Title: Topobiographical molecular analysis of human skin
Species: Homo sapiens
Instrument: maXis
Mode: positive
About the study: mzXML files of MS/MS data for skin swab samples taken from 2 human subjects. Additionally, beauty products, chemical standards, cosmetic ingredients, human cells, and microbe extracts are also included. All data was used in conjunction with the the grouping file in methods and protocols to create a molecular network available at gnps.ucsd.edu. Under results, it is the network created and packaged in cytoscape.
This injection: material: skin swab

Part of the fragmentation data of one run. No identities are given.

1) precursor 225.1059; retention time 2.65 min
91.0559 (12), 99.0439 (65), 123.0796 (14), 127.0781 (13), 127.1113 (31), 133.1009 (18), 149.0589 (13), 151.1087 (18), 191.1119 (14), 205.1194 (19), 207.1353 (18), 209.1529 (53), 223.0878 (22), 225.1082 (100)

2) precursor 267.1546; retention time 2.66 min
115.0532 (5), 141.0690 (4), 187.0731 (8), 207.0993 (4), 249.1110 (100), 250.1143 (11), 265.1389 (7), 267.1562 (53)

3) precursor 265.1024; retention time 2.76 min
121.0260 (8), 123.0385 (6), 123.0782 (6), 161.1328 (8), 175.0406 (9), 192.1466 (6), 207.0636 (100), 208.0693 (14), 219.0617 (6), 225.0755 (16), 229.1536 (6), 249.1552 (9), 263.0887 (7), 265.1028 (89)

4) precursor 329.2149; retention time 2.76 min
105.0321 (15), 149.0589 (43), 155.0734 (7), 175.1194 (18), 189.1283 (7), 240.9766 (9), 285.2676 (8), 294.1758 (9), 298.1669 (7), 301.1097 (9), 312.1894 (9), 327.1735 (9), 327.2102 (20), 329.2188 (100)

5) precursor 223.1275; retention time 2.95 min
107.0697 (12), 110.1061 (5), 128.1426 (4), 129.0195 (6), 160.0745 (6), 163.1331 (36), 164.1345 (6), 182.0835 (5), 183.0424 (5), 185.1181 (6), 205.1214 (8), 207.1375 (7), 214.1216 (7), 223.1295 (100)

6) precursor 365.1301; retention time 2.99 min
105.0338 (11), 119.0857 (6), 136.0083 (6), 148.0491 (17), 165.0937 (5), 167.1102 (5), 172.0577 (6), 175.1145 (6), 185.1113 (9), 191.0743 (6), 218.1275 (7), 236.1378 (16), 237.1370 (9), 365.1338 (100)

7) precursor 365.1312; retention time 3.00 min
139.0767 (4), 148.0470 (4), 157.1200 (4), 185.1105 (5), 193.1133 (4), 209.0792 (5), 213.1548 (4), 218.1273 (7), 235.0596 (7), 236.1378 (24), 237.1032 (4), 260.1284 (5), 263.1449 (4), 365.1358 (100)

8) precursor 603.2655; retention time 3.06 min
171.0324 (5), 209.0475 (18), 227.0579 (34), 228.0607 (5), 245.0683 (54), 246.0712 (6), 263.0798 (19), 415.1626 (100), 416.1675 (19), 417.1642 (6), 433.1739 (5), 434.1785 (4)

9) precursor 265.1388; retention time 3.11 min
115.0518 (4), 125.0985 (3), 154.0252 (3), 173.1137 (3), 191.1010 (4), 205.0799 (5), 207.1386 (7), 209.1150 (21), 229.1388 (4), 231.1382 (8), 249.1474 (8), 250.1625 (4), 263.1293 (8), 265.1395 (100)

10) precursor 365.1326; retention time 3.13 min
117.0915 (3), 120.0465 (3), 149.0523 (3), 156.1099 (4), 165.0706 (7), 167.0688 (5), 223.0637 (3), 227.1293 (3), 263.1319 (3), 311.1862 (4), 326.6797 (3), 363.1660 (5), 363.2117 (4), 365.1343 (100)

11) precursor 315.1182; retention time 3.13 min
105.0315 (31), 119.0856 (11), 128.0592 (7), 141.0390 (7), 149.0579 (100), 150.0621 (20), 163.1071 (7), 181.1134 (8), 197.1401 (8), 233.1007 (7), 260.1252 (7), 261.1256 (11), 283.0998 (10), 297.1665 (9)

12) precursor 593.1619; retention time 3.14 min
139.0377 (14), 151.0392 (16), 163.0376 (10), 181.0480 (19), 289.0697 (12), 291.0858 (16), 303.0848 (21), 307.1501 (23), 308.1577 (9), 325.0937 (9), 343.1009 (9), 441.1154 (100), 442.1176 (24), 593.1612 (21)

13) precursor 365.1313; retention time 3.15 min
119.0813 (4), 151.0395 (4), 227.0979 (4), 243.1012 (5), 248.1338 (9), 263.0740 (4), 269.1158 (4), 272.1149 (4), 292.2061 (5), 300.1025 (4), 325.1221 (5), 330.1096 (4), 363.1774 (7), 365.1348 (100)

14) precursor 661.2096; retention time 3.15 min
153.0596 (17), 177.0536 (11), 181.0479 (100), 182.0526 (16), 241.0874 (16), 303.1998 (13), 319.1149 (38), 319.1546 (12), 321.1636 (12), 323.1463 (16), 343.1006 (24), 351.1779 (16), 351.2118 (12), 403.1371 (14)

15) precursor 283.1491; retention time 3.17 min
123.0826 (11), 159.1177 (11), 163.1073 (7), 165.0658 (11), 171.0814 (7), 185.1115 (9), 194.7998 (7), 253.0860 (24), 254.0848 (9), 264.1590 (7), 264.2301 (7), 266.1467 (9), 269.1275 (10), 283.1507 (100)

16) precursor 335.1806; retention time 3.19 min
105.0326 (15), 106.0368 (6), 130.0402 (7), 149.0589 (26), 150.0635 (16), 154.0724 (6), 211.1427 (6), 213.1117 (6), 217.0508 (6), 243.1264 (7), 251.1227 (7), 280.1532 (6), 333.1338 (7), 335.1812 (100)

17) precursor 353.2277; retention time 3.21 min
91.0501 (5), 108.0545 (5), 111.0845 (6), 161.0973 (7), 165.1268 (5), 199.0485 (6), 226.0998 (6), 233.1584 (5), 332.1138 (5), 339.0884 (6), 343.1238 (6), 351.1756 (41), 351.2130 (17), 353.2278 (100)

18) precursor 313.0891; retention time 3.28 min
95.0854 (9), 105.0331 (51), 108.0856 (8), 123.1178 (9), 149.0590 (100), 153.0867 (12), 209.1185 (11), 230.1447 (8), 261.1835 (9), 276.1738 (9), 279.1352 (11), 295.2866 (12), 311.1413 (13), 311.1772 (12)

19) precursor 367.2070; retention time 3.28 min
233.0827 (5), 285.2808 (4), 349.2000 (6), 365.1344 (100), 365.1902 (24), 367.2079 (56)

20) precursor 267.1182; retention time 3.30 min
109.0676 (8), 110.0645 (8), 113.0272 (8), 123.0782 (9), 175.1095 (14), 187.0207 (9), 191.1046 (11), 225.0431 (9), 245.0454 (19), 247.0778 (17), 249.1416 (12), 263.0545 (9), 265.1429 (20), 267.1178 (100)

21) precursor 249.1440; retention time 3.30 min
109.0593 (32), 109.1112 (36), 125.0957 (27), 136.1198 (27), 143.1104 (31), 148.1147 (27), 149.9885 (30), 151.0349 (30), 165.0888 (32), 175.1121 (31), 191.0633 (34), 211.0560 (30), 231.1095 (31), 249.1436 (100)

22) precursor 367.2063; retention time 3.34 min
112.0822 (5), 145.1247 (5), 165.0503 (10), 195.0948 (8), 251.1253 (67), 252.1245 (9), 291.1598 (9), 293.1327 (6), 307.1402 (6), 309.1666 (16), 310.1668 (5), 365.1356 (100), 365.1944 (17), 367.2077 (91)

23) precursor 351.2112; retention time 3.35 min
193.0914 (4), 193.1246 (4), 233.1151 (7), 235.0919 (9), 253.1822 (4), 286.1815 (4), 291.1652 (5), 293.1339 (9), 318.1341 (4), 333.1657 (6), 333.2032 (8), 349.1627 (23), 349.1965 (20), 351.2132 (100)

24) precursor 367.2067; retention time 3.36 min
172.0995 (4), 193.0831 (6), 196.1311 (4), 221.1943 (5), 240.0608 (4), 251.1249 (14), 252.1338 (5), 294.1373 (5), 299.2320 (5), 309.1617 (7), 313.1807 (5), 365.1342 (100), 365.1940 (34), 367.2081 (38)

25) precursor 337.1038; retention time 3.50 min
107.0484 (3), 125.0912 (3), 133.1004 (5), 155.1046 (3), 195.0956 (3), 201.0932 (3), 248.0844 (3), 269.1748 (3), 287.1219 (3), 303.1530 (3), 317.1744 (3), 320.1657 (3), 335.1793 (42), 337.1032 (100)

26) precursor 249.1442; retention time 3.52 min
105.0696 (7), 128.0457 (8), 133.0998 (9), 134.1091 (7), 153.0694 (9), 155.0609 (7), 175.1066 (13), 177.0879 (9), 201.1183 (8), 205.0964 (8), 209.1479 (7), 211.0704 (10), 247.0882 (14), 249.1451 (100)

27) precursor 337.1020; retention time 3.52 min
137.0304 (5), 145.0852 (5), 151.0996 (5), 157.0427 (4), 167.0767 (5), 183.0598 (5), 191.1045 (6), 245.1389 (4), 293.0971 (4), 317.1323 (4), 334.2004 (5), 335.1463 (8), 335.1812 (23), 337.1021 (100)

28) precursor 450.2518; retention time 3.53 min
153.0891 (22), 233.0795 (21), 249.0754 (52), 249.1507 (38), 275.0558 (100), 276.0571 (25), 279.1506 (32), 281.1385 (30), 358.1333 (23), 401.1219 (37), 413.3021 (27), 433.2588 (37), 435.2686 (25), 450.2515 (32)

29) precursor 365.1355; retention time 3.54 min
127.1182 (3), 133.0612 (3), 183.1391 (3), 196.1170 (3), 217.1207 (4), 223.0638 (3), 243.0887 (4), 245.1015 (3), 249.1133 (4), 259.1417 (3), 260.0995 (3), 282.1394 (3), 363.1850 (4), 365.1339 (100)

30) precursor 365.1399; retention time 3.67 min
125.0991 (2), 159.0801 (4), 167.0685 (4), 173.0843 (3), 184.1201 (2), 203.1215 (4), 217.1441 (5), 223.1710 (3), 257.1903 (2), 271.1609 (3), 345.2258 (6), 363.1763 (3), 363.2172 (4), 365.1349 (100)

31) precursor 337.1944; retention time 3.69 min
111.0456 (30), 137.0934 (30), 155.1066 (34), 169.0822 (34), 193.1494 (32), 195.0995 (33), 203.1424 (32), 217.0360 (29), 219.1411 (32), 264.1007 (32), 317.2128 (30), 331.1258 (30), 335.1787 (100), 335.2194 (53)

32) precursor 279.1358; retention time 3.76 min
155.1063 (15), 166.0764 (14), 178.0748 (11), 189.0715 (15), 191.0829 (11), 197.0620 (11), 199.0745 (20), 219.0779 (13), 223.0745 (16), 225.0897 (14), 237.0934 (20), 245.1540 (11), 251.1038 (12), 279.1374 (100)

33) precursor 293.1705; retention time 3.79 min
99.0774 (10), 127.1105 (17), 129.0760 (11), 134.9716 (10), 135.1143 (16), 137.0949 (16), 142.0988 (10), 175.1514 (16), 193.1622 (17), 197.1239 (11), 224.0567 (10), 234.1249 (10), 291.1529 (21), 293.1698 (100)

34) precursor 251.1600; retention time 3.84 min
105.0310 (4), 109.1029 (4), 115.0526 (4), 137.0608 (4), 143.1032 (4), 163.0464 (5), 165.0070 (4), 187.0941 (4), 190.1687 (8), 195.0984 (4), 222.1060 (4), 233.1471 (11), 249.1449 (14), 251.1597 (100)

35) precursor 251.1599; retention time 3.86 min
105.0685 (7), 113.0566 (7), 121.1010 (7), 123.0494 (7), 125.0956 (8), 161.9918 (7), 189.0843 (7), 191.1089 (8), 195.1049 (12), 215.0185 (13), 233.0810 (7), 233.1483 (12), 249.1457 (26), 251.1595 (100)

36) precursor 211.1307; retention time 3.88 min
99.0429 (13), 105.0328 (41), 107.0828 (18), 111.0817 (14), 121.0681 (16), 125.0949 (14), 133.0988 (18), 135.1156 (30), 149.0590 (100), 150.0605 (13), 153.1258 (14), 175.1468 (20), 193.1182 (23), 193.1566 (15)

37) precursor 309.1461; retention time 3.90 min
105.0684 (29), 115.0525 (20), 128.0639 (23), 137.0601 (19), 161.0602 (15), 162.0681 (20), 163.0746 (16), 178.0775 (16), 185.0963 (24), 235.0731 (36), 255.0988 (23), 267.1003 (18), 277.1159 (28), 309.1464 (100)

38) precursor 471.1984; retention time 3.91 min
146.0361 (5), 195.0791 (5), 229.0850 (7), 235.0720 (6), 261.1107 (11), 262.1086 (4), 309.1465 (100), 310.1509 (31), 359.2141 (4)

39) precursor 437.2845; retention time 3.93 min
113.0969 (3), 119.1161 (3), 121.0639 (3), 122.0766 (4), 123.1201 (4), 141.0651 (3), 263.1033 (3), 291.1131 (3), 309.1943 (3), 344.1857 (3), 359.2407 (4), 435.2434 (12), 435.2675 (14), 437.2873 (100)

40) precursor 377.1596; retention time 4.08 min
149.0596 (10), 197.0872 (6), 206.0902 (6), 217.1676 (5), 223.1292 (5), 255.1218 (5), 258.1000 (100), 259.1048 (14), 277.0720 (7), 277.1824 (6), 295.0812 (7), 313.1021 (6), 343.2245 (8), 375.2203 (7)

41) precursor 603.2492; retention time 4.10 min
134.0964 (5), 195.1019 (4), 261.1075 (30), 262.1069 (10), 291.1590 (6), 332.1280 (5), 338.1015 (5), 347.2257 (5), 365.1343 (100), 365.1892 (7), 366.1365 (20), 366.1975 (5), 367.1443 (6), 374.2440 (4)

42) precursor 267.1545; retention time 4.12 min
117.0677 (9), 121.0636 (14), 121.1029 (10), 191.0437 (9), 191.1015 (9), 195.0879 (11), 209.1179 (17), 213.1129 (11), 215.0221 (10), 222.2506 (9), 231.1013 (18), 240.1218 (10), 252.1356 (9), 267.1560 (100)

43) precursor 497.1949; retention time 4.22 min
117.0682 (8), 134.0631 (7), 259.0924 (73), 260.0984 (17), 261.1085 (68), 262.1141 (17), 337.1055 (8), 359.1840 (7), 437.1783 (10), 443.3215 (8), 461.3181 (10), 465.2661 (9), 495.2246 (13), 497.1981 (100)

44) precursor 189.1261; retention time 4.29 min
90.9041 (10), 105.0317 (10), 107.0475 (66), 121.0630 (15), 133.0658 (12), 133.0979 (10), 136.0662 (10), 146.0721 (10), 147.0813 (26), 161.0584 (14), 170.0677 (27), 179.0728 (31), 187.1096 (27), 189.1260 (100)

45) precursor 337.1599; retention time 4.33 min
123.0780 (51), 149.0547 (45), 185.1106 (71), 206.0940 (47), 208.1226 (42), 211.0898 (69), 217.1177 (42), 249.1112 (42), 266.1138 (47), 283.0518 (45), 300.0642 (65), 335.1496 (44), 335.2205 (100), 337.1566 (82)

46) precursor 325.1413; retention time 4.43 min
107.0476 (17), 118.0421 (11), 133.0648 (15), 138.0329 (8), 145.1029 (9), 147.0444 (9), 153.0515 (13), 161.0972 (9), 177.0553 (15), 178.0618 (10), 191.0676 (10), 209.0615 (9), 232.1071 (10), 325.1428 (100)

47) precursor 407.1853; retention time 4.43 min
157.1049 (10), 195.1436 (9), 200.1358 (10), 231.1317 (10), 249.1456 (9), 261.1159 (12), 304.1697 (11), 344.1358 (10), 360.2083 (9), 365.1392 (16), 371.2458 (15), 372.2438 (10), 405.2209 (23), 407.1890 (100)

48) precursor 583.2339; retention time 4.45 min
125.0955 (16), 141.0881 (11), 165.1165 (11), 195.1186 (11), 227.1502 (11), 262.1201 (11), 317.1874 (11), 336.1985 (11), 365.1767 (12), 443.7563 (10), 545.3196 (12), 581.2601 (12), 581.3604 (34), 583.2341 (100)

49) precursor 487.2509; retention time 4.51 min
103.0197 (20), 147.0448 (41), 189.0896 (19), 227.1272 (83), 228.1282 (24), 235.0956 (18), 245.1371 (39), 261.1064 (20), 299.1471 (27), 365.1993 (68), 366.1975 (18), 451.2318 (20), 469.2421 (100), 470.2423 (17)

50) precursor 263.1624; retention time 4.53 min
99.0429 (7), 123.1155 (6), 133.0586 (6), 146.9939 (7), 151.0786 (10), 164.9991 (6), 176.0813 (6), 182.1611 (7), 193.0836 (9), 199.0569 (6), 212.0735 (7), 241.0781 (6), 249.1395 (7), 261.1081 (100)

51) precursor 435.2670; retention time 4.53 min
193.1188 (10), 209.1507 (8), 215.1478 (8), 227.1256 (17), 229.1414 (10), 239.1034 (8), 245.1382 (16), 247.1059 (8), 260.1124 (8), 292.1618 (10), 399.2367 (20), 400.2373 (8), 433.2556 (27), 435.2695 (100)

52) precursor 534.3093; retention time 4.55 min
103.0203 (16), 145.0679 (10), 147.0465 (60), 189.1254 (10), 191.0731 (33), 235.0965 (23), 261.1149 (11), 279.1249 (14), 294.1670 (10), 367.1740 (18), 409.2236 (100), 410.2264 (29), 419.2322 (10), 534.3148 (30)

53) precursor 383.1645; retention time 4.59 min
105.0694 (9), 109.0647 (10), 121.1000 (13), 161.1326 (11), 175.1145 (11), 223.0995 (14), 231.1924 (10), 236.1186 (10), 295.1942 (11), 317.2231 (9), 323.1484 (31), 329.2148 (9), 331.0351 (11), 383.1664 (100)

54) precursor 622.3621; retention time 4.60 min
103.0213 (27), 121.0988 (16), 125.0956 (15), 147.0460 (48), 197.0509 (13), 235.0963 (28), 279.1117 (14), 383.1654 (32), 455.2357 (16), 497.2728 (100), 498.2757 (21), 499.2751 (21), 619.3773 (17), 622.3636 (75)

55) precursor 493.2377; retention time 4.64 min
107.0858 (16), 201.1093 (12), 245.0758 (11), 273.1659 (54), 274.1684 (13), 275.1766 (14), 401.2140 (26), 402.2198 (17), 415.2523 (11), 473.2703 (18), 474.2786 (22), 491.2536 (13), 491.2928 (22), 493.2385 (100)

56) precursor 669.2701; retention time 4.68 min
129.0671 (14), 144.0896 (15), 149.0598 (9), 169.1017 (12), 287.1680 (14), 353.1923 (19), 365.1346 (12), 413.1691 (9), 415.1395 (9), 450.7834 (9), 529.2520 (14), 609.2585 (9), 667.2506 (19), 669.2726 (100)

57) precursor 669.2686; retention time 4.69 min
129.0843 (7), 131.0877 (6), 145.0977 (8), 147.0808 (6), 177.0902 (5), 307.1818 (7), 316.2858 (5), 343.1507 (9), 353.1934 (6), 370.1813 (6), 529.2667 (6), 667.2621 (5), 667.3631 (5), 669.2731 (100)

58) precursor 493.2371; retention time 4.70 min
151.1032 (6), 163.1327 (6), 185.1358 (5), 203.1056 (6), 219.1323 (5), 228.1225 (5), 304.1425 (5), 377.1968 (5), 437.2478 (5), 455.2546 (6), 460.7020 (5), 479.2951 (7), 491.2893 (5), 493.2401 (100)

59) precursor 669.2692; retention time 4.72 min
115.0517 (11), 119.0857 (10), 125.0607 (16), 143.0858 (11), 225.1473 (8), 288.2891 (35), 316.2842 (26), 336.1953 (9), 353.0797 (9), 593.3782 (8), 637.3452 (9), 666.3863 (9), 667.3820 (12), 669.2730 (100)

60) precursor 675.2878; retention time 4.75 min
149.0600 (23), 163.0736 (28), 227.1218 (13), 337.1031 (50), 343.1503 (31), 348.9041 (14), 349.1382 (100), 350.1428 (24), 365.1342 (73), 367.1571 (14), 555.3288 (14), 585.3528 (15), 672.3325 (14), 673.3691 (13)

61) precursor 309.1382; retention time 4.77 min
107.0480 (61), 133.0633 (96), 137.0584 (100), 161.0598 (65), 162.0674 (55), 178.0790 (58), 191.1045 (42), 213.0927 (46), 229.0844 (68), 235.0730 (62), 249.1255 (88), 267.1028 (48), 277.1222 (67), 289.1771 (44)

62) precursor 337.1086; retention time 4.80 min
149.0573 (5), 150.0590 (5), 177.1277 (6), 207.1402 (5), 239.9683 (6), 259.1484 (6), 275.1275 (5), 275.2528 (5), 290.1132 (5), 303.1620 (5), 309.1802 (6), 319.1703 (6), 335.2194 (59), 337.1039 (100)

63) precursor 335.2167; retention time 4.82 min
100.9144 (3), 105.0333 (3), 108.0711 (3), 149.0565 (11), 150.0617 (10), 165.0912 (3), 178.0789 (3), 278.1929 (3), 293.1075 (4), 316.2824 (3), 317.2101 (3), 319.1896 (7), 333.2047 (7), 335.2191 (100)

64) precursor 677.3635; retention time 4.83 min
95.0466 (9), 105.0310 (20), 315.1194 (14), 317.2135 (12), 333.1982 (12), 335.2178 (52), 336.2205 (10), 337.1022 (39), 338.1046 (11), 343.1543 (12), 363.2043 (10), 365.1354 (100), 366.1361 (15), 675.3826 (9)

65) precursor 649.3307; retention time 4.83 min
133.1032 (9), 227.1418 (13), 275.1326 (10), 333.2019 (10), 335.1790 (13), 335.2190 (50), 336.2194 (20), 337.1028 (100), 338.1081 (12), 365.1331 (12), 539.0661 (10), 613.3644 (11), 615.3306 (11), 630.3677 (10)

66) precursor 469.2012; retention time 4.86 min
179.1074 (5), 191.1409 (4), 206.0974 (5), 227.1269 (6), 233.1559 (4), 261.1091 (8), 268.1877 (5), 273.0477 (5), 281.1391 (4), 351.2186 (4), 409.1840 (10), 409.3109 (5), 433.2651 (6), 469.2038 (100)

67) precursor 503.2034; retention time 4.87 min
123.0433 (11), 135.0450 (11), 167.0710 (9), 168.0731 (9), 191.0674 (9), 221.0554 (8), 225.0738 (14), 233.0780 (9), 293.1159 (34), 453.1699 (18), 467.3190 (12), 473.1937 (16), 485.2060 (12), 503.2058 (100)

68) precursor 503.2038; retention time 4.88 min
107.0480 (17), 225.0774 (13), 251.0691 (16), 261.1080 (17), 293.1164 (54), 293.2064 (14), 295.1808 (13), 469.3373 (15), 473.1945 (29), 485.1977 (44), 501.2514 (14), 501.2884 (22), 501.3277 (15), 503.2062 (100)

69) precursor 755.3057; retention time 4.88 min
105.0673 (13), 141.0712 (8), 157.0977 (7), 184.0755 (8), 211.1456 (9), 229.1476 (8), 253.1586 (12), 279.1357 (7), 419.2515 (13), 455.2050 (10), 521.2990 (9), 600.5109 (8), 696.3055 (9), 755.3098 (100)

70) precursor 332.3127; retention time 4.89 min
105.0329 (21), 149.0590 (100), 150.0639 (5), 277.2134 (6), 279.2021 (5), 279.2301 (6), 332.3147 (17)

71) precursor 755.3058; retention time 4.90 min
95.0492 (8), 117.0731 (8), 121.1010 (6), 131.0868 (11), 133.1004 (7), 143.0834 (7), 179.0673 (7), 195.1169 (7), 211.1454 (7), 253.1599 (9), 271.1640 (5), 455.1999 (5), 615.2772 (6), 755.3074 (100)

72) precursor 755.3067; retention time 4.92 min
129.0689 (9), 133.1050 (6), 145.0976 (7), 166.0813 (8), 169.0971 (9), 195.1159 (13), 211.1454 (6), 253.1516 (14), 335.1561 (7), 373.2032 (7), 393.2413 (7), 395.1851 (7), 515.2257 (7), 755.3096 (100)

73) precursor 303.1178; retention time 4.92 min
101.0643 (9), 109.0613 (8), 125.0912 (9), 133.1004 (10), 179.9330 (10), 201.1806 (8), 209.1481 (8), 210.1037 (8), 232.1215 (10), 236.1187 (8), 245.0789 (11), 247.0791 (8), 261.1501 (9), 303.1176 (100)

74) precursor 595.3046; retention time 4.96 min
105.0317 (14), 143.1076 (14), 151.0735 (11), 163.0714 (10), 227.1231 (11), 244.1094 (11), 251.1264 (12), 283.1486 (12), 337.1004 (11), 405.1010 (11), 512.5752 (11), 559.3330 (11), 593.3292 (21), 595.3047 (100)

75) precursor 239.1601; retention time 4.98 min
105.0327 (77), 106.0368 (10), 125.0977 (8), 133.1024 (9), 139.0719 (8), 161.9841 (9), 163.0740 (100), 164.0768 (18), 169.0793 (12), 177.1169 (8), 194.0841 (8), 204.0498 (10), 223.1696 (18), 239.1612 (87)

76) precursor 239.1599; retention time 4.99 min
82.0422 (7), 97.0613 (7), 105.0331 (53), 105.0685 (7), 117.0873 (10), 121.0988 (7), 151.1104 (7), 163.0744 (100), 164.0757 (20), 177.1303 (7), 194.1037 (6), 223.1292 (9), 237.1156 (7), 239.1617 (32)

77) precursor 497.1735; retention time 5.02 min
149.0961 (6), 182.1398 (7), 191.1458 (6), 221.1561 (10), 261.1053 (14), 262.1108 (9), 277.2074 (6), 338.1082 (9), 443.3130 (7), 446.3305 (7), 464.3075 (6), 465.2718 (9), 495.2678 (10), 497.1772 (100)

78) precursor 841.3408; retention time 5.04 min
109.0634 (20), 135.1126 (15), 149.0912 (17), 155.1105 (14), 193.0941 (22), 279.1712 (19), 285.2002 (18), 333.1928 (13), 371.1741 (15), 483.3120 (13), 602.2755 (14), 766.1978 (15), 839.3554 (14), 841.3481 (100)

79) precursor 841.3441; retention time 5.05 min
109.0620 (9), 119.0858 (8), 131.0844 (9), 135.0850 (9), 141.0681 (7), 143.0844 (10), 157.0987 (8), 159.0726 (8), 263.0766 (8), 402.2420 (9), 481.2150 (14), 701.3140 (12), 721.2922 (8), 841.3474 (100)

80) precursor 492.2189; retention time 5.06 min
105.0332 (73), 117.0915 (46), 135.0757 (11), 149.0585 (100), 158.1186 (8), 193.0495 (11), 193.0850 (98), 265.1069 (9), 266.1062 (8), 337.1003 (10), 341.0999 (43), 342.1042 (16), 399.1424 (9), 489.2867 (17)

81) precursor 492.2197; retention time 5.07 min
105.0328 (24), 106.0359 (12), 117.0889 (51), 149.0185 (13), 149.0594 (100), 163.0758 (44), 193.0854 (74), 195.0912 (12), 237.0749 (14), 251.1220 (13), 265.1007 (10), 307.1817 (10), 341.1027 (31), 419.2823 (11)

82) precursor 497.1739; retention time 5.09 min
129.0488 (5), 175.1144 (3), 216.1813 (3), 217.1558 (3), 221.1201 (3), 245.1327 (3), 261.1101 (13), 262.1086 (5), 289.1384 (3), 295.1890 (8), 337.0970 (9), 463.3466 (4), 495.2775 (4), 497.1779 (100)

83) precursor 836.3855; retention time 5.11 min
91.0532 (37), 119.0872 (51), 157.1002 (35), 167.0830 (31), 195.1214 (43), 209.1276 (30), 339.1936 (34), 399.2158 (41), 639.3017 (37), 699.3206 (85), 700.3266 (73), 760.3439 (45), 833.4995 (33), 836.3874 (100)

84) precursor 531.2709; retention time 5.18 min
103.0527 (21), 119.0849 (100), 120.0878 (14), 133.0625 (15), 173.1341 (12), 261.1115 (19), 263.1328 (14), 307.1132 (13), 327.1512 (10), 397.2079 (10), 411.1722 (14), 415.2123 (13), 416.2055 (14), 529.3443 (18)

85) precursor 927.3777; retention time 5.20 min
129.0686 (10), 135.0811 (14), 155.0847 (9), 157.1017 (9), 159.0777 (9), 181.0978 (11), 270.1611 (10), 511.3376 (16), 512.3345 (9), 525.2578 (10), 627.2722 (10), 846.3794 (10), 924.4235 (9), 927.3850 (100)

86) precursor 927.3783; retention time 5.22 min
91.0502 (7), 105.0679 (7), 131.0843 (12), 196.1239 (7), 209.1322 (8), 507.2317 (10), 545.2743 (8), 567.2584 (7), 627.2789 (7), 923.4370 (10), 924.4503 (8), 925.3788 (8), 925.4694 (9), 927.3842 (100)

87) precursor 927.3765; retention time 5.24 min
131.0849 (8), 143.0872 (7), 187.1113 (6), 203.0850 (6), 247.1416 (9), 305.1887 (12), 365.2111 (7), 447.2144 (8), 507.2345 (7), 532.3669 (6), 567.2570 (10), 687.2861 (6), 688.3041 (6), 927.3805 (100)

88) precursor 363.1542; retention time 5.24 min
104.9991 (12), 105.0310 (18), 141.0876 (11), 145.1053 (11), 151.1231 (12), 163.0735 (100), 164.0793 (40), 165.0844 (29), 167.1101 (12), 243.1242 (12), 285.2167 (11), 329.2692 (16), 352.1871 (15), 363.1570 (18)

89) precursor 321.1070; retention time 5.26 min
105.0690 (8), 107.0499 (8), 115.0558 (8), 131.0486 (6), 144.0608 (7), 151.0762 (10), 161.0570 (6), 176.0808 (7), 177.0886 (10), 184.0929 (5), 261.0999 (8), 291.1400 (7), 319.2946 (6), 321.1078 (100)

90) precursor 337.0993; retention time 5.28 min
104.0562 (3), 137.1354 (3), 173.0766 (3), 175.1464 (3), 207.1405 (3), 247.1263 (3), 265.1002 (3), 291.0998 (3), 291.1812 (3), 297.1998 (3), 313.0610 (3), 319.1601 (3), 335.2203 (36), 337.1031 (100)

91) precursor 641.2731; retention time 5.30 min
111.9855 (8), 143.0843 (10), 157.1010 (17), 165.1254 (8), 213.0391 (10), 277.2109 (9), 295.2233 (8), 335.2195 (8), 337.1135 (9), 365.1318 (10), 560.2870 (8), 639.3271 (17), 639.3826 (8), 641.2788 (100)
